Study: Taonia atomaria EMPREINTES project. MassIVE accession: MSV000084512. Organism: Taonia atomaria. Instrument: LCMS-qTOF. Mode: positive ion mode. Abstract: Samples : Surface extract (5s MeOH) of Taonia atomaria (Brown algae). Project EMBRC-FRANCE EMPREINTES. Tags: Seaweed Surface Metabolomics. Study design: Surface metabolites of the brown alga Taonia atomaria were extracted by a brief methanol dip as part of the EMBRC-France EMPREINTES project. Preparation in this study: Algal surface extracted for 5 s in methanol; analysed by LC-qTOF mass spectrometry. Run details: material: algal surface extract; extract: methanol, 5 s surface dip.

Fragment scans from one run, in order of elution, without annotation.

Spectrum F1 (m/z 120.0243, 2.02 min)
strong (>30%): 97.008
medium (5-30%): 120.023 102.013 97.028 88.023 78.997 56.965
weak (<5%): 118.086 115.018 104.010 95.019 84.960 60.987 60.044

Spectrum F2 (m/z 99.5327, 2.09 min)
strong (>30%): 97.008 60.044
medium (5-30%): 88.023 80.975 62.928 56.965
weak (<5%): 61.028 45.034

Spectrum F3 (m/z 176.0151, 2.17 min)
strong (>30%): 125.003 116.976 106.992 97.008
medium (5-30%): 148.019 130.008 78.997 63.002
weak (<5%): 176.013 158.003 152.998 134.987 88.981 72.986

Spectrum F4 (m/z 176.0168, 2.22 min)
strong (>30%): 125.003 116.976 106.992 97.008
medium (5-30%): 148.019 130.008 78.997 63.002
weak (<5%): 176.014 158.003 152.998 134.987 88.981 72.986

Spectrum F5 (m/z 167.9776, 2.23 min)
strong (>30%): 150.014 146.030 138.991 132.004 128.019 122.019 116.966 110.009 99.003 97.008 88.014 84.960
medium (5-30%): 139.982 123.014

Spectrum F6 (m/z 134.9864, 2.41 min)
strong (>30%): 89.039 80.034 56.965
medium (5-30%): 116.967 94.045 83.038 81.034 71.029
weak (<5%): 120.022 103.051 100.027 97.008 90.038 74.976

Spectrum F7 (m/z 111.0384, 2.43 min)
strong (>30%): 56.965
medium (5-30%): 97.028 96.009 88.023 87.004 74.975
weak (<5%): 108.958 105.014 92.985 79.017 69.070 55.018

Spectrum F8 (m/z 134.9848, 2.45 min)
strong (>30%): 80.034 56.965
medium (5-30%): 116.966 94.045 92.043 89.039 81.033 74.975 71.029
weak (<5%): 118.036 98.956 97.992 97.008 95.044

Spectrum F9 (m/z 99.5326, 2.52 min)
strong (>30%): 97.008
medium (5-30%): 80.974 60.045 56.965
weak (<5%): 74.975 71.049

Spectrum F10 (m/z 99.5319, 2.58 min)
strong (>30%): 97.008
medium (5-30%): 88.022 60.045 56.965
weak (<5%): 80.973

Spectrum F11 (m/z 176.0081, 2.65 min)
strong (>30%): 125.003 116.976 106.992 97.008 78.997
medium (5-30%): 148.018 130.008 63.002
weak (<5%): 158.003 152.997 134.987 120.023 88.981 72.986

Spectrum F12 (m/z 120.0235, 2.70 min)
strong (>30%): 120.023 97.008
medium (5-30%): 102.013 97.029 88.023 78.997 56.965
weak (<5%): 118.086 115.017 99.003 95.018 60.986 58.065

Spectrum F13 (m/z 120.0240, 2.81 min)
strong (>30%): 97.008
medium (5-30%): 120.023 102.013 97.028 88.023 78.997 56.965
weak (<5%): 118.034 115.017 104.008 99.003 60.987 59.073 58.065

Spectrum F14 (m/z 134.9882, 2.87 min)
strong (>30%): 80.034 56.965
medium (5-30%): 116.966 97.007 94.045 90.039 89.040 83.038 81.034 71.029
weak (<5%): 110.996 97.992 95.044 74.976

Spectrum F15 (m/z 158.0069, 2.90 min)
strong (>30%): 138.992 84.960 56.965
medium (5-30%): 134.012 131.975 130.981 125.003 120.981 116.976 106.992 102.970 97.991 97.008 58.065

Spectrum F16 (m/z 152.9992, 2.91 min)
strong (>30%): 97.008
medium (5-30%): 125.002 116.976 106.992 96.009 87.004 78.997 56.965
weak (<5%): 131.974 123.014 120.024 113.963 97.028 88.981

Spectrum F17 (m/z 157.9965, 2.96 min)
strong (>30%): 138.991 97.007 84.960 56.965
medium (5-30%): 134.012 130.982 125.003 120.981 116.975 113.037 106.992 102.971 97.992 58.065

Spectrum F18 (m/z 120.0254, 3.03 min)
strong (>30%): 97.008
medium (5-30%): 120.024 102.013 88.023 78.997 56.965
weak (<5%): 118.086 115.018 95.018 62.929 60.986 59.074

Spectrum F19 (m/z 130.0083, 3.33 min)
strong (>30%): 113.963 97.029 96.009 88.023 87.004 56.965
medium (5-30%): 126.967 122.964 105.015 90.948 86.006 77.999 72.937 68.994

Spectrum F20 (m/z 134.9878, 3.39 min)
strong (>30%): 80.034 56.965
medium (5-30%): 116.965 97.008 94.045 92.986 92.043 89.040 81.034 71.029
weak (<5%): 118.033 110.997 90.039 74.975

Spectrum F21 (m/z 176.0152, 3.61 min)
strong (>30%): 125.003 116.976 106.992 97.008
medium (5-30%): 148.018 130.008 78.997
weak (<5%): 176.014 158.003 152.997 134.987 88.981 72.986 63.002

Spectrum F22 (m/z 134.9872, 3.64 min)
strong (>30%): 80.034 56.965
medium (5-30%): 116.966 94.045 89.040 83.037 81.033 74.976 71.030
weak (<5%): 97.991 97.009 95.044 92.985 80.945

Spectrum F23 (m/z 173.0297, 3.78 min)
strong (>30%): 150.014 125.002 122.019 116.976 106.992 97.008
medium (5-30%): 148.018 132.003 130.008 104.009 99.003 88.014 80.992 78.997

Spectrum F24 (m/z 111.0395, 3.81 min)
strong (>30%): 56.965
medium (5-30%): 108.958 97.028 96.009 87.004 74.975
weak (<5%): 95.013 92.987 90.949 79.019 72.939 56.049

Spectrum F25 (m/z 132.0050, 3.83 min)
strong (>30%): 113.963 97.029 96.010 88.023 87.004 56.965
medium (5-30%): 126.968 122.965 108.958 105.015 79.018 77.999 74.975 72.937

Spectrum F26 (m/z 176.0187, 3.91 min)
strong (>30%): 125.003 116.976 106.992 97.008
medium (5-30%): 148.019 130.008 78.997 63.002
weak (<5%): 158.003 152.998 134.987 120.024 88.981 72.986

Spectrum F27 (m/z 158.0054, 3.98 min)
strong (>30%): 138.992 97.008 84.960 56.965
medium (5-30%): 134.012 131.974 130.982 125.003 120.981 116.976 113.036 106.992 74.976 58.065

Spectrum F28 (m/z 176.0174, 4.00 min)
strong (>30%): 125.003 116.976 106.992 97.008
medium (5-30%): 148.018 78.997 63.002
weak (<5%): 176.014 158.003 152.997 134.987 130.008 88.981 72.987

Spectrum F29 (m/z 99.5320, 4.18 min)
strong (>30%): 97.008 60.044 56.965
medium (5-30%): 88.023 78.997 60.986
weak (<5%): 69.033 55.055

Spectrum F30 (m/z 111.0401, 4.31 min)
strong (>30%): 96.010 56.965
medium (5-30%): 108.958 97.029 88.023 87.004
weak (<5%): 92.986 89.038 80.036 55.055

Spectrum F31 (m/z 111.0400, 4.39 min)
strong (>30%): 56.965
medium (5-30%): 108.958 97.028 96.009 87.004 74.975
weak (<5%): 105.015 92.986 90.948 81.034 68.994 58.960 53.038

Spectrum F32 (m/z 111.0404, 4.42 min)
strong (>30%): 56.965
medium (5-30%): 108.959 97.029 96.010 92.985 88.023 87.005 74.976
weak (<5%): 105.014 99.947 95.062 90.947 80.034 72.936

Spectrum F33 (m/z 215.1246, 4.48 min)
strong (>30%): 176.014 158.003 138.992 125.003 116.976 106.992 97.008 84.960
medium (5-30%): 215.125 166.029 162.008 150.014 148.019 125.986

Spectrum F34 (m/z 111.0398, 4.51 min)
strong (>30%): 56.965
medium (5-30%): 108.960 97.029 96.010 88.024
weak (<5%): 105.014 92.986 80.035 77.998 71.060 69.071

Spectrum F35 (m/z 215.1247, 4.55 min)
strong (>30%): 176.014 158.003 138.991 125.003 116.976 106.992 84.960
medium (5-30%): 215.126 166.029 162.007 150.014 148.018 130.008 97.008

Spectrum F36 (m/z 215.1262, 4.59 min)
strong (>30%): 176.013 158.003 138.991 125.002 116.976 106.992 84.960
medium (5-30%): 215.126 166.029 162.008 150.014 148.019 130.008 97.008

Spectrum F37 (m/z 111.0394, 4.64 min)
strong (>30%): 96.009 56.965
medium (5-30%): 105.014 97.028 88.023 87.004
weak (<5%): 108.959 93.054 92.986 84.053 82.053 72.937 68.048

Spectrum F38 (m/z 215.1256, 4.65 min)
strong (>30%): 176.013 158.003 138.991 125.003 116.976 106.992 97.008 84.960
medium (5-30%): 215.125 166.029 162.007 150.014 148.019 130.008

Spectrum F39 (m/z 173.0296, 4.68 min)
strong (>30%): 150.014 132.004 125.003 122.019 116.976 106.992 99.003 97.008
medium (5-30%): 148.018 130.008 104.009 88.014 80.993 78.997

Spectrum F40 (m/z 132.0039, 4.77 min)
strong (>30%): 113.964 96.009 87.004 56.965
medium (5-30%): 126.969 122.964 108.958 105.015 97.028 90.948 88.023 77.999 72.937
weak (<5%): 130.159

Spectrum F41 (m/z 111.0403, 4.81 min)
strong (>30%): 56.965
medium (5-30%): 108.957 105.014 97.029 96.010 87.004
weak (<5%): 92.987 79.053

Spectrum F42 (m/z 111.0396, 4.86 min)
strong (>30%): 96.009 56.965
medium (5-30%): 105.015 97.028 88.023 87.004
weak (<5%): 109.101 95.025 92.986 90.947 81.937 77.999 71.030 56.049

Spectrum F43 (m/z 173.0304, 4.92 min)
strong (>30%): 150.014 132.003 125.003 122.019 106.992 99.003 97.008 88.014
medium (5-30%): 148.019 130.008 116.976 104.009 80.993 78.997

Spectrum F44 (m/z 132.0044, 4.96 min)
strong (>30%): 113.964 97.029 96.010 87.004 56.965
medium (5-30%): 126.968 122.963 108.958 105.015 99.014 90.947 88.024 77.999 72.937

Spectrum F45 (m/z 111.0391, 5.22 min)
strong (>30%): 96.010 56.965
medium (5-30%): 108.958 105.014 97.028 74.976
weak (<5%): 92.987 81.937 69.073 69.054 68.993 67.054

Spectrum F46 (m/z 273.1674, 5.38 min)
strong (>30%): 273.168 234.952 229.029
medium (5-30%): 271.151 252.963 226.966 226.047 216.941 211.018 193.007 105.034
weak (<5%): 230.994 208.956 198.930

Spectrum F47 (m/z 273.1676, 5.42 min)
strong (>30%): 273.168
medium (5-30%): 271.152 252.963 234.952 229.029 216.941 211.019 193.009 105.034
weak (<5%): 230.993 228.961 226.966 210.950 198.929

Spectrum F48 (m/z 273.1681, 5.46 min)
strong (>30%): 273.168
medium (5-30%): 271.152 252.962 234.952 229.029 216.941 211.019 105.033
weak (<5%): 228.962 226.967 226.047 193.007 190.945 84.960

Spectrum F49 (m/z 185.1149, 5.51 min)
strong (>30%): 138.991 84.960
medium (5-30%): 162.007 157.002 154.075 143.997 131.974 125.986 120.981 108.958 102.970 97.969
weak (<5%): 126.969 56.965

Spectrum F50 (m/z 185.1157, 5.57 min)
strong (>30%): 138.991 84.960
medium (5-30%): 174.985 162.007 157.001 154.075 143.996 131.974 125.986 120.980 108.958 102.971
weak (<5%): 113.964 97.969

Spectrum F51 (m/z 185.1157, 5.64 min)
strong (>30%): 138.991 84.960
medium (5-30%): 174.985 162.008 157.001 143.997 131.974 125.986 120.981 113.963 102.970 98.984 97.969
weak (<5%): 108.959

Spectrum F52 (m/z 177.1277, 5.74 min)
strong (>30%): 125.003 116.976 106.992 97.008
medium (5-30%): 148.018 130.008 78.997 63.002
weak (<5%): 152.997 134.987 88.982 72.986 59.049 56.965

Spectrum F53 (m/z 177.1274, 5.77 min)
strong (>30%): 125.003 116.976 106.992 97.008
medium (5-30%): 148.018 130.008 78.997 63.002 59.049
weak (<5%): 152.998 134.987 88.981 72.987 56.965

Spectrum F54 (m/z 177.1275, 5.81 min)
strong (>30%): 125.003 116.976 106.992 97.008
medium (5-30%): 148.019 130.008 78.997 63.002 59.049
weak (<5%): 152.997 134.987 88.981 72.986 56.965

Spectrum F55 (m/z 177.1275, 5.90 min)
strong (>30%): 125.003 116.976 106.992 97.008
medium (5-30%): 148.019 130.008 78.997 63.002 59.049
weak (<5%): 152.997 134.987 131.085 72.987 56.965

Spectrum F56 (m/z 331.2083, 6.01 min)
strong (>30%): 331.209
medium (5-30%): 329.194 105.034
weak (<5%): 307.169 288.996 282.955 264.946 250.954 240.971 226.965 222.961 215.023 161.096 98.985

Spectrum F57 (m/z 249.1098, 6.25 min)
strong (>30%): 184.969
medium (5-30%): 229.028 226.045 211.018 204.975 202.980 186.965 174.984 166.958 148.018 138.963 130.009 105.033 84.959

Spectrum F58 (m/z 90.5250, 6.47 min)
strong (>30%): 55.054
medium (5-30%): 73.066 45.033
weak (<5%): 80.035

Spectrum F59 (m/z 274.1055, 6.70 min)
strong (>30%): 252.962 234.952 229.030 166.995
medium (5-30%): 226.966 216.941 212.964 211.018 210.951 208.955 198.930 182.990 168.991 84.960

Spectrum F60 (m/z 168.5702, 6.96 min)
strong (>30%): 148.019 130.008 120.024 97.008 78.997
medium (5-30%): 146.962 138.992 128.951 125.003 121.000 111.995 88.982 86.018 84.960

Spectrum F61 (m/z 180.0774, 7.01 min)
strong (>30%): 56.965
medium (5-30%): 150.014 148.962 134.013 130.982 116.002 99.004 97.992 74.975 59.049
weak (<5%): 157.061 140.951 122.019 97.007

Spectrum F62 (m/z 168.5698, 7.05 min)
strong (>30%): 148.019 130.008 97.008
medium (5-30%): 146.961 138.992 128.951 127.123 125.003 120.024 111.995 88.981 86.018 84.960 78.997

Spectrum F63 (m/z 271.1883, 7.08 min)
strong (>30%): 271.188 240.232
medium (5-30%): 254.248 241.236 226.966
weak (<5%): 251.108 230.992 208.955 190.944 186.968 180.019 163.148 162.007 130.008

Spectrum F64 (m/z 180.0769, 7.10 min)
strong (>30%): 56.965
medium (5-30%): 134.012 122.020 116.002 97.992 59.049
weak (<5%): 157.061 150.015 148.962 140.950 130.981 126.044 98.984 74.975

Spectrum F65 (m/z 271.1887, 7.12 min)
strong (>30%): 271.188
medium (5-30%): 240.232
weak (<5%): 254.249 251.107 248.125 241.235 230.994 226.965 212.965 208.955 183.174 148.018 143.998 130.008

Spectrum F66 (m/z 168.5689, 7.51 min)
strong (>30%): 148.018 130.008 97.008 84.960
medium (5-30%): 146.961 138.992 128.950 127.122 125.002 120.023 111.995 88.981 86.018 78.997

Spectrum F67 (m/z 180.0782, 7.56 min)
strong (>30%): 134.012 97.991 56.965
medium (5-30%): 157.061 150.014 148.961 140.951 116.002
weak (<5%): 148.056 139.018 126.044 125.002 98.984 59.049

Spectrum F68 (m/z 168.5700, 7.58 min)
strong (>30%): 148.018 130.008 97.008
medium (5-30%): 146.961 138.991 127.123 125.002 121.000 120.024 111.995 88.982 86.018 84.960 78.997

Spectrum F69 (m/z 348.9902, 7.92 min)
strong (>30%): 98.984
medium (5-30%): 176.989 174.992 116.995
weak (<5%): 327.118 325.090 182.989 166.995 148.984 139.015 111.117 100.989 69.070 57.070

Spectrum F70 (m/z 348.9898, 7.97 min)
strong (>30%): 98.984
medium (5-30%): 176.989 174.993 139.016 116.995
weak (<5%): 327.122 325.090 286.932 237.111 168.990 166.995 111.116 100.989 69.070

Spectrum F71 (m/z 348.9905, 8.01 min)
strong (>30%): 98.984
medium (5-30%): 176.990 166.995 139.015 116.995 111.116
weak (<5%): 325.091 310.235 306.937 304.940 286.933 286.110 69.070 57.070

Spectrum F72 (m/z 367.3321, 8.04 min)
strong (>30%): 367.332 349.321 183.186 98.984
medium (5-30%): 327.120 325.089 268.263 251.116 184.188 174.992 166.995 149.133
weak (<5%): 166.160 116.995

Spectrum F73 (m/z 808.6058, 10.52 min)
strong (>30%): 808.610
medium (5-30%): 806.595
weak (<5%): 522.381 504.369 502.351 406.329 184.073 144.102 81.071

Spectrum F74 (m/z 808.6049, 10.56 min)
strong (>30%): 808.610
medium (5-30%): 806.594
weak (<5%): 703.528 522.383 504.368 406.328 184.074 144.103

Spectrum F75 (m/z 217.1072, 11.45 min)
strong (>30%): 217.105 215.125
weak (<5%): 215.253 179.107 177.102 145.102 144.137 131.084 121.100 109.102 95.086 69.071 57.070 55.055

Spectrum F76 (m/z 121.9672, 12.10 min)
strong (>30%): 121.966 98.951 81.069 62.929
medium (5-30%): 91.055 80.056

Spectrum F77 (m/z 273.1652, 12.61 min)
strong (>30%): 273.168
medium (5-30%): 271.151 181.088 180.081 167.072
weak (<5%): 258.118 240.232 219.173 169.082 109.100 106.064 90.091 79.055 57.070

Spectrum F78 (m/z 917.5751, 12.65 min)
strong (>30%): 917.582 640.286 639.282
medium (5-30%): 886.558 885.553 638.274 621.271 608.259 607.254 579.260 552.272
weak (<5%): 799.554 553.279 259.118

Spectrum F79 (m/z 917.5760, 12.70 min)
strong (>30%): 917.582 640.287 639.281
medium (5-30%): 885.554 638.274 622.277 621.271 608.260 607.255 579.260 552.273
weak (<5%): 521.255 503.247 259.119

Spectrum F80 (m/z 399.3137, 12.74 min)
strong (>30%): 399.308
weak (<5%): 397.294 396.364 361.172 357.201 215.123 158.153 130.160 95.086 89.060 83.086 74.097 71.086 46.065

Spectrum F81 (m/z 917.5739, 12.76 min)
strong (>30%): 917.583 639.282
medium (5-30%): 885.551 638.273 621.273 607.254 579.261 552.272 503.245 259.117
weak (<5%): 899.573 565.247 521.256 257.136

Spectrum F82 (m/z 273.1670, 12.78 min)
strong (>30%): 273.167
medium (5-30%): 271.151 180.081 167.073
weak (<5%): 258.112 240.231 212.238 184.072 176.141 154.065 149.133 109.099 106.065 90.090

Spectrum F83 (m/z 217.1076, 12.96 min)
strong (>30%): 217.105 215.125
weak (<5%): 122.061 99.046 86.096 57.071 46.067

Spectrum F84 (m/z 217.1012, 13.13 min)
strong (>30%): 217.105 215.126
weak (<5%): 55.054

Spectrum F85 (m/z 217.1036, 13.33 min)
strong (>30%): 217.105 215.126

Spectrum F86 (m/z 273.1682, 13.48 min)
strong (>30%): 273.167
medium (5-30%): 271.188 180.081 167.073
weak (<5%): 258.112 247.124 195.093 184.073 137.130 106.065 102.126 97.063 79.054 58.066

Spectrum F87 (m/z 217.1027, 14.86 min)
strong (>30%): 217.105 215.126
weak (<5%): 215.258

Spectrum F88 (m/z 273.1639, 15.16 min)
strong (>30%): 273.167
medium (5-30%): 271.188 180.081 167.073
weak (<5%): 247.124 215.124 195.091 184.076 176.143 109.101 106.065 79.053 58.065 45.034

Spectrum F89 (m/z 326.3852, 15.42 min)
strong (>30%): 186.222
medium (5-30%): 187.225 184.206 98.984 57.070
weak (<5%): 85.101

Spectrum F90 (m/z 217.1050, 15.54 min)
strong (>30%): 217.105 215.125
weak (<5%): 215.255

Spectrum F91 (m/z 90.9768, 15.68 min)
strong (>30%): 73.065 55.054
medium (5-30%): 45.034

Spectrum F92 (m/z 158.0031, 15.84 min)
strong (>30%): 125.003 106.992 97.008 58.065
medium (5-30%): 131.974 120.024 116.976 115.964 78.997 56.965
weak (<5%): 148.018 108.958 63.002 57.070

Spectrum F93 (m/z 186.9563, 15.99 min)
strong (>30%): 166.029 148.018 138.991 84.960
medium (5-30%): 162.008 138.034 131.974 130.008 125.986 121.966 120.981 116.972 102.970 97.008

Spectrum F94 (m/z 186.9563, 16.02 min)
strong (>30%): 166.029 148.018 138.991 84.960
medium (5-30%): 162.007 143.996 138.035 130.008 125.986 125.002 121.966 120.981 102.970 97.008
